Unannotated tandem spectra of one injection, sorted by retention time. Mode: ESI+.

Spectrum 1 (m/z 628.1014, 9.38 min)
625.7483  0.23, 625.4077  0.44, 625.0818  0.49, 624.7490  0.47, 623.3607  0.25, 621.4163  0.49, 565.3250  0.28, 563.3818  0.44, 526.3217  0.22, 506.3406  0.22
505.3365  0.59, 503.3227  0.25, 449.2378  0.29, 447.2935  0.90, 439.2619  0.36, 429.2863  0.26, 389.2545  0.54, 371.2346  0.28, 333.1544  0.32, 331.2137  0.28
233.1764  0.38, 186.1248  0.29, 175.1369  0.71, 157.1251  0.41, 117.0952  1.00, 115.0794  0.32, 99.0835  0.43, 87.0495  0.39

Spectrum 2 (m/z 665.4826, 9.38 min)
663.7684  1.00, 663.4339  0.88, 662.7313  0.31, 625.3733  0.32, 621.4139  0.64, 563.3778  0.49, 556.3570  0.25, 549.3522  0.24, 509.2900  0.33, 505.3374  0.55
447.2932  0.73, 440.2667  0.28, 429.2823  0.24, 393.2096  0.29, 389.2524  0.71, 375.2379  0.24, 331.2085  0.23, 313.2021  0.33, 233.1779  0.54, 186.1292  0.25
177.1167  0.49, 175.1356  0.98, 157.1264  0.65, 133.0898  0.58, 117.0938  1.00, 99.0842  0.52, 89.0639  0.34, 87.0489  0.39

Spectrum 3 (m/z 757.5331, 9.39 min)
738.5047  0.25, 737.5011  0.53, 732.4811  0.18, 680.4626  0.25, 679.4583  0.55, 622.4183  0.25, 621.4195  0.71, 564.3796  0.20, 563.3755  0.79, 506.3354  0.23
505.3352  0.92, 503.3205  0.18, 448.2980  0.22, 447.2931  1.00, 389.2515  0.88, 331.2086  0.33, 313.2013  0.33, 233.1759  0.52, 215.1486  0.26, 186.1264  0.54
175.1359  0.76, 157.1252  0.52, 157.1070  0.40, 133.0887  0.25, 117.0954  0.98, 115.0792  0.38, 99.0846  0.34, 87.0484  0.22

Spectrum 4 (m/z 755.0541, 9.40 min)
751.8192  0.19, 737.5002  0.29, 680.4629  0.16, 679.4585  0.41, 622.4217  0.21, 621.4186  0.46, 564.3779  0.22, 563.3770  0.62, 506.3369  0.16, 505.3331  0.71
448.2971  0.16, 447.2939  0.77, 389.2519  0.65, 331.2121  0.25, 313.2014  0.20, 233.1767  0.47, 215.1481  0.18, 186.1275  0.38, 177.1148  0.16, 175.1360  0.88
157.1254  0.42, 157.1060  0.27, 133.0887  0.21, 117.0952  1.00, 115.0797  0.28, 108.0895  0.17, 99.0845  0.25, 87.0488  0.20

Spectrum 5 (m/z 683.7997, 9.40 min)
679.4608  0.52, 669.3994  0.35, 621.4114  0.66, 611.3555  0.27, 607.3900  0.28, 563.3783  0.72, 549.8507  0.34, 549.3505  0.34, 520.3228  0.34, 505.3352  0.83
495.2789  0.28, 491.2990  0.37, 462.2758  0.28, 447.2918  0.90, 437.2375  0.45, 433.2611  0.30, 404.2415  0.32, 389.2503  0.85, 331.2090  0.29, 313.2002  0.43
233.1764  0.45, 175.1352  0.78, 157.1256  0.28, 144.0819  0.28, 133.0887  0.43, 117.0936  1.00, 115.0797  0.53, 99.0836  0.40

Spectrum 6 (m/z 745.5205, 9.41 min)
745.5157  0.64, 742.1506  0.17, 737.5054  0.26, 679.4591  0.31, 621.4171  0.30, 564.3773  0.14, 563.3784  0.27, 505.3332  0.39, 467.3073  0.16, 447.2943  0.36
438.7886  0.14, 409.2665  0.19, 389.2511  0.33, 331.2121  0.16, 313.1985  0.16, 233.1767  0.39, 177.1147  0.25, 175.1362  0.56, 157.1258  0.41, 157.1062  0.16
144.0803  0.15, 133.0896  0.40, 117.0948  1.00, 115.0794  0.26, 108.0888  0.17, 99.0843  0.46, 89.0647  0.17, 87.0486  0.21

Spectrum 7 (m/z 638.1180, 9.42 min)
636.4028  0.25, 636.1650  0.25, 635.9123  0.71, 635.6628  1.00, 635.4124  0.99, 635.0829  0.43, 634.7499  0.25, 621.4222  0.37, 593.3846  0.25, 563.3773  0.53
549.3695  0.26, 535.3467  0.25, 505.3358  0.55, 447.2932  0.61, 419.2614  0.28, 405.2485  0.29, 389.2468  0.36, 363.2027  0.25, 313.2007  0.31, 233.1774  0.30
177.1159  0.45, 175.1360  0.63, 157.1254  0.36, 133.0894  0.49, 117.0940  0.99, 115.0789  0.25, 89.0642  0.34, 87.0488  0.37

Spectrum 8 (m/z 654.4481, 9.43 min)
639.3932  0.40, 621.4184  0.65, 564.3749  0.31, 563.3774  0.73, 506.3387  0.23, 505.3326  0.97, 476.2997  0.25, 448.2953  0.28, 447.2914  0.99, 433.2782  0.25
418.2541  0.27, 407.2259  0.36, 389.2540  0.96, 371.2416  0.33, 349.1848  0.55, 331.2087  0.43, 313.1986  0.37, 233.1783  0.35, 186.1261  0.30, 177.1158  0.33
175.1368  0.74, 157.1256  0.32, 157.1073  0.26, 144.0800  0.26, 133.0891  0.33, 117.0946  1.00, 115.0799  0.29, 99.0854  0.37

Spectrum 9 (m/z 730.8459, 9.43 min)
729.0022  0.29, 728.4963  0.26, 727.8133  0.24, 727.4708  0.28, 727.1422  0.23, 711.4484  0.20, 697.4341  0.17, 695.4543  0.18, 683.4191  0.17, 623.3978  0.18
565.3577  0.16, 463.2865  0.18, 447.2836  0.18, 439.2736  0.15, 437.2377  0.16, 419.2621  0.18, 393.2122  0.15, 349.1830  0.16, 233.1774  0.35, 177.1168  0.34
175.1352  0.63, 157.1242  0.23, 133.0899  0.79, 117.0950  1.00, 115.0799  0.34, 99.0846  0.43, 89.0641  0.22, 87.0486  0.25

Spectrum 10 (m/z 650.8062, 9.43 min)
649.1926  0.31, 649.0909  0.91, 648.9410  0.33, 648.7556  1.00, 648.6911  0.44, 648.4388  0.39, 639.3974  0.19, 621.4183  0.36, 581.3533  0.23, 563.3737  0.47
506.3353  0.17, 505.3333  0.56, 465.2697  0.18, 447.2911  0.58, 407.2289  0.19, 389.2516  0.58, 371.2383  0.18, 349.1872  0.19, 331.2098  0.21, 313.1985  0.24
233.1787  0.24, 186.1268  0.18, 175.1360  0.47, 157.1263  0.30, 133.0891  0.32, 117.0949  0.68, 115.0789  0.18, 99.0850  0.19

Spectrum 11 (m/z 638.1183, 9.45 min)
636.1622  0.24, 635.9128  0.28, 635.6620  0.39, 635.4113  0.36, 635.0862  0.24, 634.7521  0.29, 621.4147  0.42, 595.3664  0.22, 563.3795  0.49, 537.3242  0.23
505.3351  0.68, 454.2859  0.25, 447.2925  0.79, 425.2644  0.28, 421.2413  0.24, 389.2533  0.43, 331.2127  0.31, 313.2014  0.32, 305.1603  0.25, 233.1789  0.33
177.1168  0.24, 175.1354  0.51, 157.1251  0.34, 133.0899  0.44, 117.0952  1.00, 115.0803  0.29, 99.0852  0.24, 87.0497  0.26

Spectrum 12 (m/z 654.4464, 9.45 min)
639.3900  0.37, 621.4174  0.54, 581.3475  0.32, 564.3755  0.25, 563.3738  0.60, 523.3135  0.26, 506.3367  0.30, 505.3324  0.95, 476.2965  0.34, 447.2906  1.00
418.2588  0.28, 407.2284  0.35, 390.2556  0.26, 389.2498  0.88, 371.2375  0.21, 349.1827  0.42, 331.2068  0.40, 313.2011  0.34, 233.1776  0.35, 177.1151  0.23
175.1362  0.60, 157.1269  0.28, 157.1077  0.22, 133.0887  0.38, 117.0952  0.99, 99.0839  0.25, 89.0630  0.21, 87.0473  0.23

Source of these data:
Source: Mus musculus
Instrument: impact
Run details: time: day 49 post-infection; extract: 50% methanol; treatment: Trypanosoma cruzi infection (CL+Luc); method: LC-MS C18 positive ESI, maXis Impact; latitude and longitude as deposited: 32.84 N, 117.26 W; infection phase: post; health: Chagas disease (infected); material: feces
Keywords: Chagas, fecal, Trypanosoma cruzi
MassIVE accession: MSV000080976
